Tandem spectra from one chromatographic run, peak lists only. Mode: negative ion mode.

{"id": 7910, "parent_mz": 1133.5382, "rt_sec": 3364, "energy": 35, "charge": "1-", "masses": [598.4451, 669.3939, 857.8802, 875.2957, 881.1722, 950.4838, 957.3997, 971.4237, 984.9690, 1003.6190, 1039.4486, 1068.8833, 1071.8015, 1087.4254, 1089.4082, 1099.5018, 1103.0508, 1115.4567], "heights": [24, 48, 34, 76, 24, 28, 51, 23, 50, 61, 21, 31, 100, 20, 66, 32, 24, 92]}

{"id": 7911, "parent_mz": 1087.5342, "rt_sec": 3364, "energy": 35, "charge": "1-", "masses": [455.5349, 523.5750, 524.5738, 549.5088, 550.4866, 551.5020, 595.5020, 731.5818, 732.5673, 745.5392, 746.5924, 757.4155, 775.5415, 793.4185, 925.5942, 926.6324, 955.5763, 956.5944], "heights": [4, 5, 3, 8, 7, 3, 3, 8, 4, 6, 5, 3, 3, 3, 100, 84, 3, 3]}

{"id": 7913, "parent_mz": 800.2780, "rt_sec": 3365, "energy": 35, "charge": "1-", "masses": [256.1486, 326.3409, 378.1901, 456.2775, 474.2277, 490.2928, 491.4019, 508.2489, 542.2836, 670.3038, 738.2491, 748.3470, 755.3036, 756.4273, 763.6204, 766.3704, 781.3707, 782.3528], "heights": [6, 8, 9, 6, 7, 11, 6, 26, 10, 24, 10, 6, 13, 9, 6, 8, 31, 100]}

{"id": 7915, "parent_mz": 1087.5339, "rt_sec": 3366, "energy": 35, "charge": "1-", "masses": [455.5560, 523.4641, 549.5331, 551.5304, 731.6331, 745.5776, 757.4140, 775.4851, 793.6291, 925.6185, 955.5562], "heights": [4, 3, 6, 3, 7, 7, 2, 2, 2, 100, 2]}

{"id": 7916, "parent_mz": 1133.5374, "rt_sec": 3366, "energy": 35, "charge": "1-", "masses": [619.3669, 735.3551, 791.2612, 809.3636, 867.6012, 875.3202, 911.3624, 919.1930, 960.3533, 970.7418, 971.6769, 1003.3926, 1071.2080, 1086.9504, 1089.4723, 1103.2516, 1110.9263, 1115.2183], "heights": [85, 81, 55, 24, 22, 83, 10, 10, 41, 73, 11, 23, 32, 8, 25, 64, 100, 63]}

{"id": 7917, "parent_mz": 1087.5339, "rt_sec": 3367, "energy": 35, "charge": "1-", "masses": [523.4866, 524.5354, 549.5049, 550.4938, 551.4933, 552.5491, 731.6017, 732.6613, 745.5697, 746.6466, 757.6240, 775.6153, 793.6438, 925.5876, 926.5519, 955.7264, 967.6156], "heights": [5, 2, 7, 6, 3, 3, 7, 3, 5, 4, 3, 3, 2, 100, 74, 2, 2]}

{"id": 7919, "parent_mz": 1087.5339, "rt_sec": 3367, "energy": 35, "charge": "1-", "masses": [456.5481, 523.4306, 524.5043, 549.4594, 550.4642, 551.5289, 552.6255, 731.5321, 732.5765, 733.5634, 746.4655, 747.5602, 758.5101, 776.5896, 794.5876, 925.7400, 926.5667, 927.5662], "heights": [3, 3, 4, 4, 6, 5, 3, 3, 5, 4, 5, 4, 4, 3, 3, 25, 100, 71]}

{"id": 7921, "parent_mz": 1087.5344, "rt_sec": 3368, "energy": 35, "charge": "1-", "masses": [455.4487, 523.4855, 524.6105, 549.5156, 550.5519, 551.5324, 569.6140, 595.4829, 731.5892, 732.6136, 745.4948, 746.6346, 757.5906, 775.6274, 793.5463, 925.5580, 926.5604, 955.5588], "heights": [4, 5, 2, 6, 3, 3, 2, 3, 6, 3, 4, 3, 3, 3, 2, 100, 56, 2]}

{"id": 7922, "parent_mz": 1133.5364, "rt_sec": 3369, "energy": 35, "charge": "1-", "masses": [745.7118, 766.4384, 814.4474, 821.6649, 904.4773, 910.3771, 931.4626, 952.3472, 966.9008, 1030.6831, 1056.7122, 1070.2861, 1090.3657, 1116.6558], "heights": [22, 11, 23, 33, 100, 25, 90, 12, 12, 8, 31, 12, 81, 42]}

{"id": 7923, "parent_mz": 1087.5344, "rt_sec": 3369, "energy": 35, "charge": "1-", "masses": [523.4470, 524.5954, 549.5044, 550.4771, 551.5107, 552.5435, 731.7161, 732.6881, 733.6999, 746.5793, 758.4926, 776.6226, 925.7532, 926.5872, 927.5878, 956.6006], "heights": [2, 4, 4, 7, 2, 2, 2, 6, 2, 6, 3, 2, 24, 100, 38, 3]}

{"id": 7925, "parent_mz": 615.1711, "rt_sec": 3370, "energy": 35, "masses": [255.0467, 307.2163, 325.1855, 339.2203, 349.1420, 389.3318, 425.1418, 427.2929, 451.3336, 469.2672, 471.2963, 509.0172, 513.2243, 553.3060, 569.3032, 571.2855, 596.3430, 597.1763], "heights": [4, 25, 14, 7, 7, 5, 14, 51, 26, 100, 98, 15, 23, 24, 5, 4, 6, 11]}

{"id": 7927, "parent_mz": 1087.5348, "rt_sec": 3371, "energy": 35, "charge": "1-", "masses": [456.5573, 523.6132, 524.5610, 549.4458, 550.4819, 551.5388, 552.4855, 596.5116, 732.6308, 745.5579, 746.5391, 758.5742, 794.5897, 925.8027, 926.6338, 927.5549, 956.4894], "heights": [3, 3, 3, 4, 5, 4, 3, 3, 6, 2, 6, 2, 2, 26, 100, 45, 3]}

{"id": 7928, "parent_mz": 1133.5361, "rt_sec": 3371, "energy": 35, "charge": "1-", "masses": [411.1290, 477.0640, 491.1991, 551.4440, 722.4127, 727.6920, 789.3416, 938.4031, 985.7501, 1000.9930, 1031.2518, 1049.3881, 1072.9277, 1091.4019, 1113.0911, 1117.2617], "heights": [11, 25, 9, 39, 8, 7, 17, 12, 45, 7, 17, 18, 5, 100, 31, 93]}

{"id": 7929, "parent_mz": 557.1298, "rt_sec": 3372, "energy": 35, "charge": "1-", "masses": [349.2210, 471.2390, 513.2387], "heights": [3, 6, 100]}

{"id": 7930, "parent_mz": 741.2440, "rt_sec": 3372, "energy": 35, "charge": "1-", "masses": [275.1553, 306.9923, 309.0961, 357.2220, 535.3284, 545.4051, 565.1895, 567.3616, 611.0500, 637.4702, 661.4675, 663.3392, 679.1701, 681.1818, 693.2211, 697.1177, 705.1956, 723.0966], "heights": [7, 5, 9, 5, 4, 4, 31, 7, 4, 3, 5, 4, 4, 100, 5, 9, 5, 29]}

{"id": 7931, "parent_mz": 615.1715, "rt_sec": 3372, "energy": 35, "masses": [307.1153, 308.1007, 325.1313, 339.3351, 349.1560, 389.0815, 425.2564, 427.2416, 451.1655, 469.2560, 471.2411, 499.4009, 509.4134, 513.1816, 553.3733, 571.2678, 583.1821, 597.2888], "heights": [16, 7, 7, 6, 16, 6, 5, 29, 14, 87, 100, 5, 10, 21, 22, 13, 9, 9]}

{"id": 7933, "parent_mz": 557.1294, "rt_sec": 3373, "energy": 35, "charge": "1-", "masses": [471.2275, 513.1619], "heights": [6, 100]}

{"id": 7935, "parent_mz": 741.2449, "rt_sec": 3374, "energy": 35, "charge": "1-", "masses": [275.2415, 307.1322, 309.1068, 435.0627, 545.3253, 553.9442, 565.1942, 567.2560, 623.4122, 661.4391, 679.5328, 681.2415, 693.6147, 695.1904, 697.4221, 705.4096, 719.3913, 723.2395], "heights": [11, 7, 15, 6, 13, 5, 58, 8, 6, 10, 10, 100, 6, 5, 24, 10, 5, 41]}

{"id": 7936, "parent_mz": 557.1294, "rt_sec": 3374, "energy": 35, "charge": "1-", "masses": [349.2985, 471.9700, 497.3167, 513.4191, 514.3223, 539.4731, 540.2765], "heights": [2, 3, 2, 22, 100, 2, 3]}

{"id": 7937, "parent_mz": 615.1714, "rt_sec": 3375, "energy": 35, "masses": [275.2536, 307.1098, 325.1229, 339.3034, 349.2037, 425.1292, 427.3591, 451.3069, 469.2714, 471.1969, 509.3257, 513.1489, 515.1459, 553.2507, 569.1463, 571.1993, 596.9064, 597.5294], "heights": [8, 22, 7, 18, 8, 10, 42, 15, 89, 100, 16, 28, 14, 29, 16, 19, 8, 20]}

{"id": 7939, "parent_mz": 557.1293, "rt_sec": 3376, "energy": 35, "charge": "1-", "masses": [349.1745, 471.2400, 513.1375], "heights": [2, 4, 100]}

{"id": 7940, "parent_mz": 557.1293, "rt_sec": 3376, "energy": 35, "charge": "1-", "masses": [472.2621, 513.2452, 514.1860], "heights": [3, 15, 100]}

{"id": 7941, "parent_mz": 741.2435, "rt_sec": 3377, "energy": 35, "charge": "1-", "masses": [257.1207, 275.0221, 309.1136, 431.0641, 545.2594, 565.2048, 567.5394, 612.3929, 623.4990, 653.3591, 661.4332, 681.2054, 693.4012, 695.2873, 697.2383, 711.3646, 723.3491, 732.3798], "heights": [8, 8, 16, 8, 20, 76, 7, 8, 7, 10, 8, 100, 8, 7, 19, 7, 57, 7]}

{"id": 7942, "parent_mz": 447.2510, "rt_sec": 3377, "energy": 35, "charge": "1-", "masses": [279.2566], "heights": [100]}

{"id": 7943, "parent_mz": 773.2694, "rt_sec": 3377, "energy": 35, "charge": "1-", "masses": [275.0619, 309.1937, 377.1783, 545.4474, 567.3596, 591.2070, 597.3998, 611.5859, 635.1877, 677.2103, 687.3151, 711.4064, 723.3343, 725.3808, 729.3156, 737.2800, 741.1734, 755.3436], "heights": [16, 72, 33, 11, 13, 20, 32, 19, 100, 20, 16, 12, 21, 17, 30, 45, 92, 81]}

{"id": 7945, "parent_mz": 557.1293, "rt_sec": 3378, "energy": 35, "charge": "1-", "masses": [349.1520, 472.2384, 513.1973, 514.2319], "heights": [3, 3, 21, 100]}

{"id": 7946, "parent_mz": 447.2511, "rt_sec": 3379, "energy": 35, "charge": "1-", "masses": [279.2583], "heights": [100]}

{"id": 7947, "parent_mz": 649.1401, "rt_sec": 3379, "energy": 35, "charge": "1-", "masses": [222.1067, 237.0679, 275.2048, 299.1916, 399.2188, 431.1621, 521.9643, 605.0952, 607.2546, 621.3603], "heights": [3, 5, 3, 11, 100, 20, 4, 6, 5, 4]}

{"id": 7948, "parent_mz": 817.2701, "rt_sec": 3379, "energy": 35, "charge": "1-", "masses": [327.2277, 361.1224, 375.1435, 379.1088, 421.2358, 447.2217, 491.2513, 509.3167, 543.2484, 546.3398, 609.0870, 687.3030, 755.3186, 773.3862, 781.0704, 783.4224, 798.4219, 799.2928], "heights": [7, 9, 6, 5, 6, 6, 13, 55, 8, 6, 7, 4, 7, 13, 6, 7, 10, 100]}

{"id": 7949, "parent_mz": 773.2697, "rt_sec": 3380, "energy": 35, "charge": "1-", "masses": [309.2000, 377.2456, 589.4345, 591.4296, 597.1618, 633.1190, 635.2983, 655.2773, 677.3586, 681.4702, 687.0514, 711.3632, 713.5158, 723.1241, 729.2659, 737.3185, 741.2079, 755.4489], "heights": [100, 62, 26, 15, 44, 16, 67, 17, 30, 16, 17, 30, 14, 21, 21, 85, 100, 70]}

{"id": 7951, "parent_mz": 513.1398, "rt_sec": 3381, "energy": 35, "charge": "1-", "masses": [163.0476, 186.9857, 255.0688, 325.1949, 349.1609, 351.3058, 417.1362, 435.3201, 453.4852, 469.2168, 477.3098, 494.9220], "heights": [36, 4, 5, 9, 100, 12, 2, 2, 2, 39, 2, 3]}

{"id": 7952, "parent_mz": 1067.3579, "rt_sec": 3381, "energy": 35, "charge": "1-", "masses": [315.1677, 535.1693, 647.4637, 679.2749, 691.3911, 709.2725, 887.2118, 1007.4199, 1019.3508, 1037.3872, 1049.4166], "heights": [3, 3, 2, 15, 4, 17, 5, 4, 3, 100, 21]}

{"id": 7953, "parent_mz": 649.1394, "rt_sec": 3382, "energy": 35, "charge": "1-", "masses": [237.1523, 275.1226, 299.1413, 399.1915, 431.2037, 604.8604, 607.2561, 621.4427, 633.0104, 636.2284], "heights": [7, 3, 14, 100, 19, 3, 6, 3, 5, 3]}

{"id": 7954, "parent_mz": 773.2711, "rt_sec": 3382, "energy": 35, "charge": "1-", "masses": [309.1346, 377.1657, 563.1742, 587.1793, 588.1635, 589.3527, 596.9887, 635.1206, 677.2081, 681.2068, 687.1060, 710.8981, 723.1850, 728.9752, 737.4142, 741.2099, 743.4325, 755.2474], "heights": [56, 8, 7, 7, 10, 10, 14, 34, 11, 24, 9, 7, 23, 13, 20, 100, 8, 56]}

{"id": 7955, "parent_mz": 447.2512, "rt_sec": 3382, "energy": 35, "masses": [279.2717], "heights": [100]}

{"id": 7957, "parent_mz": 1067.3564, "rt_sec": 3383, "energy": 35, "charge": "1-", "masses": [535.2286, 647.1498, 679.2946, 691.2930, 709.2659, 817.3467, 887.3168, 1007.5509, 1037.3982, 1049.3655], "heights": [2, 3, 11, 4, 17, 3, 5, 2, 100, 24]}

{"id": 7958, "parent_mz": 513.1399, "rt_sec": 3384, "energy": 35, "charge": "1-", "masses": [162.9792, 186.9417, 307.0121, 325.1274, 349.1224, 351.3401, 367.3996, 441.2761, 469.3028, 479.0468, 495.2891, 499.0638], "heights": [39, 4, 4, 6, 100, 3, 8, 2, 43, 2, 4, 3]}

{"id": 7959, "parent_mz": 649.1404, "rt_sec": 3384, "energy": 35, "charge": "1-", "masses": [221.9803, 237.1286, 275.3261, 299.1020, 399.2616, 431.3040, 605.3267, 607.4260, 621.2256, 633.1951], "heights": [3, 6, 3, 15, 100, 24, 4, 14, 3, 4]}

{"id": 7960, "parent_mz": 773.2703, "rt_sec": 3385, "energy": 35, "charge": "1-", "masses": [275.2530, 309.1657, 431.1439, 545.2498, 588.2805, 591.2398, 635.2477, 655.4036, 677.2949, 679.4722, 681.3088, 711.4536, 723.2336, 725.1097, 729.2917, 737.3931, 741.1401, 755.2189], "heights": [7, 100, 12, 9, 7, 6, 14, 7, 7, 11, 27, 9, 30, 7, 10, 18, 99, 26]}

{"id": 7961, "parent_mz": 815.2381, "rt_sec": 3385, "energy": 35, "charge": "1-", "masses": [354.3529, 509.1446, 511.2046, 545.3065, 563.3270, 578.3076, 638.1173, 655.3132, 657.2898, 695.5172, 726.7733, 727.4996, 742.3063, 753.1993, 768.4933, 769.4571, 771.2869, 797.3726], "heights": [7, 7, 8, 30, 5, 8, 6, 6, 7, 6, 10, 9, 7, 9, 10, 7, 76, 100]}

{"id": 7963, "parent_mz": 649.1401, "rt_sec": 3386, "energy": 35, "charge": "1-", "masses": [283.2502, 303.3420, 309.0949, 373.4067, 427.0928, 499.2055, 501.2189, 556.9898, 588.4274, 596.2535, 603.1545, 605.2422, 611.1981, 613.1622, 615.6186, 629.5267, 630.4243, 631.2636], "heights": [3, 4, 3, 3, 2, 5, 5, 2, 2, 4, 7, 100, 3, 4, 6, 4, 10, 8]}

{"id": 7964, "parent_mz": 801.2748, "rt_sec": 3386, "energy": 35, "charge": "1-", "masses": [290.9603, 309.1392, 378.0898, 379.2515, 413.3702, 457.3333, 490.2484, 491.2854, 508.2336, 509.2505, 543.2625, 671.2277, 749.3346, 756.5249, 757.4692, 767.2977, 782.4438, 783.4019], "heights": [9, 14, 9, 34, 8, 16, 10, 38, 21, 100, 18, 12, 16, 12, 8, 17, 20, 56]}

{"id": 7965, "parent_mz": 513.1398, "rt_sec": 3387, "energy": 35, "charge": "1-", "masses": [163.0158, 307.0721, 325.1555, 349.2116, 351.3793, 396.9877, 469.2418, 495.4309], "heights": [46, 2, 6, 100, 5, 3, 35, 2]}

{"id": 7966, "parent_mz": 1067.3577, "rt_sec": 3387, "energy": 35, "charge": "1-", "masses": [679.3352, 709.3116, 857.2955, 887.4216, 1037.4673, 1049.4868], "heights": [15, 21, 2, 2, 100, 20]}

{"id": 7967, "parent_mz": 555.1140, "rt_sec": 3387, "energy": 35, "masses": [192.9981, 195.0274, 220.0318, 245.0453, 256.8365, 317.2997, 361.0272, 374.4407, 379.2189, 413.2707, 431.4195, 463.2563, 466.0808, 488.0238, 493.2722, 508.8720, 511.2758, 537.2437], "heights": [100, 6, 8, 13, 5, 10, 27, 4, 19, 3, 3, 5, 4, 3, 4, 4, 10, 9]}

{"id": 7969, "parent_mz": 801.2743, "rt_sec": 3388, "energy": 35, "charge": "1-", "masses": [257.0877, 291.2245, 327.2373, 379.2122, 395.3031, 457.2709, 475.2535, 490.2877, 491.2296, 508.4225, 509.2645, 542.3563, 543.2484, 671.3788, 749.3918, 767.3742, 782.2966, 783.3616], "heights": [12, 9, 12, 48, 8, 12, 14, 12, 46, 47, 100, 10, 16, 12, 19, 22, 20, 55]}

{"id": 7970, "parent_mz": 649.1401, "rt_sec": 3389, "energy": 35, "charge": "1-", "masses": [235.1791, 303.0833, 313.1432, 355.0754, 417.1910, 454.1941, 471.4563, 481.3361, 561.4340, 563.1396, 589.1628, 603.1575, 605.1883, 611.2256, 613.3765, 621.4711, 630.3719, 631.2367], "heights": [3, 3, 7, 3, 4, 3, 3, 3, 3, 6, 4, 10, 100, 9, 3, 3, 5, 13]}

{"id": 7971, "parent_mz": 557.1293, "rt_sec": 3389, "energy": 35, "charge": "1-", "masses": [463.4129, 471.4493, 513.1642, 514.3678, 515.2862, 541.2524], "heights": [3, 4, 10, 24, 100, 3]}

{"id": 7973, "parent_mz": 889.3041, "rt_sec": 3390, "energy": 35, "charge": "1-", "masses": [379.2287, 457.2693, 491.2584, 501.2869, 509.3865, 542.2407, 543.2620, 579.3121, 613.3391, 630.3600, 631.2696, 749.2430, 767.3127, 827.3781, 844.8052, 845.4681, 870.9446, 871.5620], "heights": [3, 3, 9, 6, 10, 2, 9, 2, 14, 20, 100, 2, 4, 3, 2, 13, 6, 2]}

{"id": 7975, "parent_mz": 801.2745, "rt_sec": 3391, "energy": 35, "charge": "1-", "masses": [291.1679, 327.1278, 378.4317, 379.2601, 413.2623, 447.2682, 456.8953, 475.1599, 490.3857, 491.3136, 508.3790, 509.1874, 543.1958, 671.3156, 749.3032, 767.3419, 782.3994, 783.2877], "heights": [12, 9, 8, 32, 11, 9, 9, 8, 9, 43, 22, 100, 22, 18, 23, 14, 16, 55]}

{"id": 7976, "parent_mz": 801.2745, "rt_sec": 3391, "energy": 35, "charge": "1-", "masses": [257.1178, 291.1664, 327.1704, 379.1284, 421.1277, 457.3580, 475.2614, 491.1794, 508.4175, 509.2669, 510.2393, 543.2698, 671.2847, 749.2695, 767.2044, 768.3031, 783.2718, 784.3433], "heights": [7, 7, 8, 33, 7, 9, 10, 42, 8, 100, 12, 19, 9, 13, 18, 9, 41, 14]}

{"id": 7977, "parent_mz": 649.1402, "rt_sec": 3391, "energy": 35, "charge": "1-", "masses": [256.2572, 275.3096, 327.1266, 347.1105, 438.5076, 488.2674, 495.2613, 507.2709, 513.3307, 553.3803, 563.6574, 595.3367, 602.5134, 605.3484, 611.2983, 619.3312, 621.4119, 631.2488], "heights": [4, 5, 4, 13, 5, 5, 6, 4, 6, 7, 4, 6, 8, 100, 5, 5, 6, 7]}

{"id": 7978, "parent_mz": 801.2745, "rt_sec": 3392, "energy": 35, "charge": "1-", "masses": [379.1876, 380.1559, 381.3152, 475.2040, 491.2167, 492.1589, 493.2579, 509.1872, 510.2814, 511.3225, 543.1473, 544.2793, 545.2487, 672.3416, 750.2823, 768.4016, 784.4302, 785.4636], "heights": [38, 24, 17, 25, 44, 32, 17, 100, 97, 46, 23, 20, 16, 14, 27, 31, 62, 45]}

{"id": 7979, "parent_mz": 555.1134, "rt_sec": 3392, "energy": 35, "masses": [191.8611, 193.0179, 214.1564, 221.0941, 229.0037, 281.2002, 360.8251, 379.1116, 381.4373, 417.2592, 425.2795, 459.5311, 477.1353, 494.0323, 510.3399, 511.5571, 532.9592, 536.7174], "heights": [5, 100, 6, 4, 3, 5, 41, 25, 5, 7, 9, 7, 4, 5, 4, 5, 3, 6]}

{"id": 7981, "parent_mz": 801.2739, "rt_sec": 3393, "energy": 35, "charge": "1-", "masses": [291.1911, 309.1177, 327.2318, 379.1340, 447.3052, 457.1921, 475.3055, 491.1962, 508.4255, 509.2328, 510.2813, 543.1387, 671.3249, 749.2567, 767.3513, 768.3672, 783.3210, 784.3982], "heights": [9, 7, 8, 36, 7, 9, 9, 36, 9, 100, 17, 23, 11, 15, 17, 8, 47, 19]}

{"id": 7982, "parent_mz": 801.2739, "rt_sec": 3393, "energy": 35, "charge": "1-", "masses": [327.1294, 379.1771, 380.1956, 457.3135, 475.2292, 491.2551, 492.2632, 509.2317, 510.2495, 511.2153, 543.2876, 544.2307, 545.3580, 672.3216, 750.3597, 768.4535, 784.3806, 785.4330], "heights": [11, 35, 22, 12, 12, 35, 27, 100, 96, 26, 19, 21, 11, 15, 21, 28, 70, 36]}

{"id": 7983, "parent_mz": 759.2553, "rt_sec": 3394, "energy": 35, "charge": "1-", "masses": [275.1250, 307.1788, 309.1496, 407.1687, 451.1837, 483.2542, 581.3867, 583.2509, 589.2057, 663.3770, 669.3770, 679.2084, 697.1771, 699.3666, 714.6482, 715.3865, 723.3130, 741.3109], "heights": [7, 7, 6, 13, 16, 4, 4, 96, 3, 7, 4, 5, 7, 5, 3, 14, 29, 100]}

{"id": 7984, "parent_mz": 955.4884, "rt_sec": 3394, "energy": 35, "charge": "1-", "masses": [523.4130, 569.5740, 613.4609, 731.6053, 775.4792, 793.6207, 835.5374], "heights": [10, 3, 12, 6, 2, 100, 4]}

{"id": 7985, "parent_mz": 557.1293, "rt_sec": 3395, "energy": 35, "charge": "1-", "masses": [437.2569, 438.4572, 445.4362, 471.0153, 473.2352, 499.3338, 513.2029, 514.5168, 515.2034, 525.2449, 543.5233], "heights": [2, 2, 2, 5, 3, 4, 10, 16, 100, 2, 4]}

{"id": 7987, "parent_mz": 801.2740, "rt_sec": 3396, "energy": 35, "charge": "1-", "masses": [309.1743, 327.2902, 379.1558, 413.1796, 447.2011, 457.2672, 475.2891, 491.1203, 492.2369, 508.5253, 509.2115, 510.2142, 543.2210, 671.2652, 749.3171, 767.3521, 783.3001, 784.3944], "heights": [6, 8, 31, 6, 6, 12, 6, 39, 8, 11, 100, 20, 20, 12, 14, 15, 45, 16]}

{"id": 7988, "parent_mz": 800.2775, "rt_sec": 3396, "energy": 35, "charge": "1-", "masses": [290.0035, 326.3046, 344.0798, 378.1825, 379.1546, 394.2664, 456.2284, 464.2375, 474.3457, 490.2103, 507.4763, 508.2098, 542.1920, 670.3397, 748.2605, 766.4064, 781.5051, 782.4000], "heights": [6, 7, 6, 29, 10, 6, 13, 6, 8, 42, 15, 100, 23, 7, 11, 18, 8, 43]}

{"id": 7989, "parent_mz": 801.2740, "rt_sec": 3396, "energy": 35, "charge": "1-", "masses": [327.2464, 379.1216, 380.2104, 457.2614, 458.1753, 491.2173, 492.2817, 509.1983, 510.2169, 511.2886, 543.2217, 544.1962, 545.1873, 672.3672, 750.3209, 768.3403, 784.3243, 785.3356], "heights": [13, 37, 17, 14, 11, 35, 46, 92, 100, 29, 25, 22, 12, 17, 25, 27, 72, 33]}

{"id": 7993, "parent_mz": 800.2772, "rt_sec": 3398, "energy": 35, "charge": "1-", "masses": [291.2432, 308.2288, 378.1439, 412.2463, 446.2964, 456.2562, 464.1989, 474.3299, 489.3926, 490.3122, 507.3742, 508.2449, 542.3259, 670.3454, 748.4197, 766.3184, 781.6404, 782.3481], "heights": [8, 6, 27, 7, 6, 14, 7, 10, 7, 35, 14, 100, 24, 9, 17, 18, 11, 43]}

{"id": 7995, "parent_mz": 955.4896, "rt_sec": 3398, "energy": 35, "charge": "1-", "masses": [523.4631, 524.4674, 569.5261, 613.5293, 614.5314, 731.6004, 732.6870, 775.5547, 793.5493, 794.5041, 835.5305], "heights": [9, 3, 3, 9, 3, 5, 2, 2, 100, 47, 3]}

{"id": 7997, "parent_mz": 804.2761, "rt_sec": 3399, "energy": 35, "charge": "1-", "masses": [379.2730, 380.2272, 381.2112, 475.2710, 491.1627, 492.2692, 493.3176, 509.1429, 510.2850, 511.2417, 512.2839, 543.3738, 545.2062, 673.2878, 751.1820, 769.4022, 785.3553, 786.4064], "heights": [29, 24, 29, 23, 30, 27, 38, 66, 81, 100, 33, 17, 35, 17, 22, 29, 71, 49]}

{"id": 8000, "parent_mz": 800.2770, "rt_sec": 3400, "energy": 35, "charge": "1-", "masses": [291.1290, 326.2003, 378.1423, 379.2744, 420.2003, 446.2022, 456.3068, 474.1519, 489.3981, 490.2581, 507.3403, 508.2470, 541.2355, 542.3151, 748.4339, 766.3828, 781.4883, 782.2945], "heights": [7, 8, 29, 7, 6, 8, 10, 9, 7, 37, 13, 100, 6, 19, 16, 19, 9, 39]}

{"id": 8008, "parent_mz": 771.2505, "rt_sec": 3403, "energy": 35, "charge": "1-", "masses": [269.0922, 501.2952, 545.2565, 563.2957], "heights": [33, 6, 100, 5]}

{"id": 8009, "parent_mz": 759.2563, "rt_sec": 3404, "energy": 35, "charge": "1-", "masses": [275.0915, 289.3019, 307.1533, 309.1545, 363.0983, 407.3032, 451.2677, 483.3297, 581.9769, 583.2866, 589.2727, 697.2676, 711.3735, 715.3872, 722.4002, 723.2837, 740.6121, 741.3699], "heights": [8, 3, 7, 9, 3, 6, 16, 3, 5, 92, 6, 3, 6, 7, 4, 38, 9, 100]}

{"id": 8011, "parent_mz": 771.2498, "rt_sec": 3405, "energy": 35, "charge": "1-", "masses": [269.0564, 501.3842, 545.2208, 563.2782], "heights": [34, 5, 100, 5]}

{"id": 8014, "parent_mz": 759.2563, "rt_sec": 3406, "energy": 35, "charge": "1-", "masses": [275.2217, 307.1867, 309.2474, 407.1913, 451.3070, 483.3500, 582.4032, 583.3386, 589.2784, 641.2266, 663.2421, 679.3409, 697.1924, 711.2977, 715.3206, 723.3199, 740.5601, 741.3474], "heights": [5, 11, 10, 4, 12, 2, 9, 90, 3, 3, 2, 3, 2, 5, 6, 46, 10, 100]}

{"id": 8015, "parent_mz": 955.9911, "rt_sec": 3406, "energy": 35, "masses": [523.4714, 569.5414, 613.5165, 731.5633, 793.5470, 794.6078, 835.4476], "heights": [10, 3, 10, 5, 100, 14, 2]}

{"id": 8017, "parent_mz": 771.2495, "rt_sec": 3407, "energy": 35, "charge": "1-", "masses": [269.0704, 501.4042, 545.2451, 563.3224], "heights": [33, 5, 100, 4]}

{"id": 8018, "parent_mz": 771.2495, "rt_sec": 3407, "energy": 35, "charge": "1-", "masses": [269.0999, 270.2071, 501.3184, 502.2372, 545.2426, 546.2415, 563.2141], "heights": [40, 9, 6, 3, 100, 46, 4]}

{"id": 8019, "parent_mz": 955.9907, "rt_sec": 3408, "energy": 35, "masses": [523.5132, 569.4604, 613.5064, 731.6247, 775.5121, 793.4864, 794.4951, 835.5388], "heights": [10, 3, 9, 4, 3, 100, 11, 3]}

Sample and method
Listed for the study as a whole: Petroselinum crispum, blank sample
MS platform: LTQ-FT (Thermo Fisher Scientific)
Sample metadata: treatment: cultivation shelf grown, 15N labeled; organism: Petroselinum crispum; cultivar: Paramount; tissue: root
Dataset: LC-MS analysis of parsley
Repository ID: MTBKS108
